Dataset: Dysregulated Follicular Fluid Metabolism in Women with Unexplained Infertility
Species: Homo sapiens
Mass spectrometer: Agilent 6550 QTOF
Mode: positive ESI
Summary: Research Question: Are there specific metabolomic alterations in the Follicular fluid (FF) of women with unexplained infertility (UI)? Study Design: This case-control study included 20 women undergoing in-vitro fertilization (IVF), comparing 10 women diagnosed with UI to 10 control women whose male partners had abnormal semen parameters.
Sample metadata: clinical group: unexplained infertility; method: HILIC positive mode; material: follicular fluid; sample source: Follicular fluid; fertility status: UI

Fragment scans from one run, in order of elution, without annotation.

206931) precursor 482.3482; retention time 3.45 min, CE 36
104.1061:100 184.0712:44 124.9975:31 166.0602:7 105.1097:6 167.0605:3 181.0213:3

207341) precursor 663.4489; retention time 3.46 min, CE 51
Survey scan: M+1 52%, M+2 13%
439.2014:100 383.1365:87 495.2622:61 327.0751:35 104.1041:10 147.1142:9 363.1616:9 184.0719:8 307.1064:7 437.1803:6 124.9969:6 237.1109:5 327.0370:5 159.0474:5 251.0454:5 138.1231:4 328.0753:4 383.0850:3 125.0591:3 183.1115:3 661.4005:3 198.1241:3 551.3316:2

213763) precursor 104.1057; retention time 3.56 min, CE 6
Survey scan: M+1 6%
104.1059:100

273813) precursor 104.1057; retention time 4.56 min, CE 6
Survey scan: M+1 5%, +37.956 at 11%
104.1049:100 104.0795:5

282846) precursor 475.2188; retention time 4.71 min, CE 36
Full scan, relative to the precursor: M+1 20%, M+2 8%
275.2339:100 163.0149:99 281.2406:62 141.0989:61 184.1096:46 212.1343:42 203.0475:39 181.0239:39 359.1235:29 148.1758:28 158.1264:22 123.1116:17 115.1081:14 332.1583:10

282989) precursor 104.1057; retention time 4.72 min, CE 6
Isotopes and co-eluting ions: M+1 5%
104.1059:100

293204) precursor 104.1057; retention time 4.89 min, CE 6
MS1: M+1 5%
104.1065:100 104.0152:25 104.3715:4

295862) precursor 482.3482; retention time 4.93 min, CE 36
104.1054:100 184.0713:35 124.9980:21 105.1087:6 166.0616:5 140.1153:4 185.0734:3 323.2029:3 113.1060:2 100.0717:2 182.1646:2 238.1044:2

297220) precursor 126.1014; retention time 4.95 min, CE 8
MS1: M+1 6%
126.1015:100 100.0890:1

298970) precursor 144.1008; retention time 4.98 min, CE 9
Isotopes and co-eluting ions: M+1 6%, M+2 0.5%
144.1008:100 100.0751:1

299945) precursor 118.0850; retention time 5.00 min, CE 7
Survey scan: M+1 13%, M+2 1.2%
118.0848:100 101.0040:1

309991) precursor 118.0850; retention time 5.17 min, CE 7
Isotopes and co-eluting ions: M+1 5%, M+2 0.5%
118.0857:100 118.1268:2

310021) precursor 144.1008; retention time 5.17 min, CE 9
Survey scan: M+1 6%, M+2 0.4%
144.1009:100 144.1674:2 144.1468:2

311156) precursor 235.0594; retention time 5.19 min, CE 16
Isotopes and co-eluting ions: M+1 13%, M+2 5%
118.0851:100 235.0585:9 119.0878:4 217.0477:4 102.0436:3 218.0697:2

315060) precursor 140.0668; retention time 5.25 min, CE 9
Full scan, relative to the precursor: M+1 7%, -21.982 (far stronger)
140.0663:100 112.0944:2 125.1025:1

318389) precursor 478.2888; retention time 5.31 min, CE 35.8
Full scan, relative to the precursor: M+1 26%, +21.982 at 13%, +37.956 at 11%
476.2478:100 306.2721:88 109.0986:75 163.0121:74 198.1203:72 129.1018:70 113.1050:66 238.1071:64 313.2702:63 119.0865:62 127.0827:62 130.1293:62 143.0784:58 307.2747:56 156.1462:50 202.0860:50 115.0858:48 155.0035:48 321.1406:47 266.1032:47 139.0853:45 140.1278:42 416.3463:41 125.1068:40 240.1018:40 122.1006:39 107.0821:38 155.0973:37

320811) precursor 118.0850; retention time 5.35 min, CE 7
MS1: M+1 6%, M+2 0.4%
118.0853:100 118.1256:3 118.1437:2

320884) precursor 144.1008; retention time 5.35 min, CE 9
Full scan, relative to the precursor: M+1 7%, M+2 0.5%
144.1008:100 144.0213:1

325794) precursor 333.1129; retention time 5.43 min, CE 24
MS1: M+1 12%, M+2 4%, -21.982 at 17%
333.1123:100 275.1079:66 113.1042:16 143.0787:10 130.1337:8 125.0884:8 140.1154:7 240.2638:6 280.1729:6 202.0911:6 276.1078:6 207.0971:6 124.0679:5 273.1291:5 116.0889:5 172.1399:4 319.1522:4 152.1190:4 122.0936:4 297.2370:4 203.1120:4 118.0842:4 138.1020:4 315.1704:3 159.0430:3 135.0096:3 127.0840:3 307.1718:3

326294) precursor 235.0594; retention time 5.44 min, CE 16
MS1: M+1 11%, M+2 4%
118.0840:100 235.0575:25 119.0848:5 217.0470:5 174.0692:5 161.1354:4 148.0863:4 226.2007:4 129.0389:3 134.0242:3 216.0682:3 161.0388:3 225.1512:3 160.1303:3 188.0362:3 190.0903:2 194.0868:2 124.0529:2 219.0851:2 190.0469:2 159.0474:2 131.9971:2 136.9349:2 186.1824:2 137.0038:2 184.1215:2

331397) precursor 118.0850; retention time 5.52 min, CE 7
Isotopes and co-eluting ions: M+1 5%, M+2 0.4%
118.0848:100

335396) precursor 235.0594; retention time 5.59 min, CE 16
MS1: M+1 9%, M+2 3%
235.0606:100 227.1571:42 217.0428:23 107.0703:21 207.1573:19 153.1172:17 168.1109:16 103.0204:11

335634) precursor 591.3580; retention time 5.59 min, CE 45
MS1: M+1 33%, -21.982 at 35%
591.3570:100 573.3431:31 395.2808:17 555.3372:14 130.1344:9 571.3667:9 158.1261:9 589.3785:7 238.1064:7 496.2279:6 111.0897:6 115.0844:6 375.2111:6 537.3323:6 272.2046:6 113.1054:5 183.1539:5 113.0671:5 397.2973:5 110.0789:5 481.2675:5 393.2950:5 545.3465:5 509.3384:4 319.2147:4 527.3032:4 266.1010:4 338.2632:4

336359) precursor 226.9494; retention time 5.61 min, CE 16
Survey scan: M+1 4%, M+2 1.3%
114.0990:100 142.0954:96 115.0869:75 140.1152:55 124.1106:38 141.0981:35 158.9600:35 156.1122:30 170.1264:15 209.0715:14 167.0560:12 139.0454:11 124.1325:4

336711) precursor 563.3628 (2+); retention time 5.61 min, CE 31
563.3618:100 561.3503:10 545.3468:5 129.0992:4 145.0767:4 520.2618:4 158.1264:3 113.1039:3 115.0845:3 554.3023:3 266.1012:3 221.0210:3 551.7904:2 560.7908:2 465.3194:2 486.2845:2 127.1082:2 340.2775:2 551.8347:2 280.1115:2 775.3392:2 544.8654:2 561.2474:2 527.3344:2 406.1983:2 560.5131:2 201.1661:2 321.1343:2

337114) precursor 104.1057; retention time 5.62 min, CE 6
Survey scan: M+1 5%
104.1054:100 104.1439:1

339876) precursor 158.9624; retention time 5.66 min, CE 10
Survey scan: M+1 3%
116.0478:100 113.1066:24

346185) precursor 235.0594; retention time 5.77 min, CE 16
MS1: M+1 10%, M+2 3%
235.0582:100 233.2436:14 122.0749:9 105.0882:8 158.1309:7 208.1308:6 113.0996:5 182.1302:4 111.0897:4 112.0940:4 212.0886:3 161.0742:1

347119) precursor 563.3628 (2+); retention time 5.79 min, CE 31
563.3632:100 545.3578:5 561.3480:5 113.1053:5 527.3395:5 561.3110:4 494.2794:4 561.3795:3 155.0813:3 528.3443:3 130.1330:3 533.7778:3 338.2137:2 659.3568:2 157.0927:2 101.1058:2 111.0931:2 272.2075:2 115.0862:2 561.2642:2 561.8390:2 551.7980:2 509.3288:2 182.1278:2 257.1950:2 560.8239:2 152.1191:2 544.3118:2

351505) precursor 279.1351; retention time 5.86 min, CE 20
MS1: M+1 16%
279.1347:100 202.0868:12 113.1076:8 238.1092:7 135.0107:6 123.0898:3 142.1021:3 261.1211:3 249.1659:3 239.1047:3 135.0707:3 142.1287:2 210.0488:2 190.0959:2 254.1601:2 160.0415:2 100.0742:2 177.0547:2 119.0154:2 130.1290:2 210.1354:2 143.0741:2 195.1560:2 255.1358:2 252.2150:1 115.1122:1 101.0038:1 121.0335:1
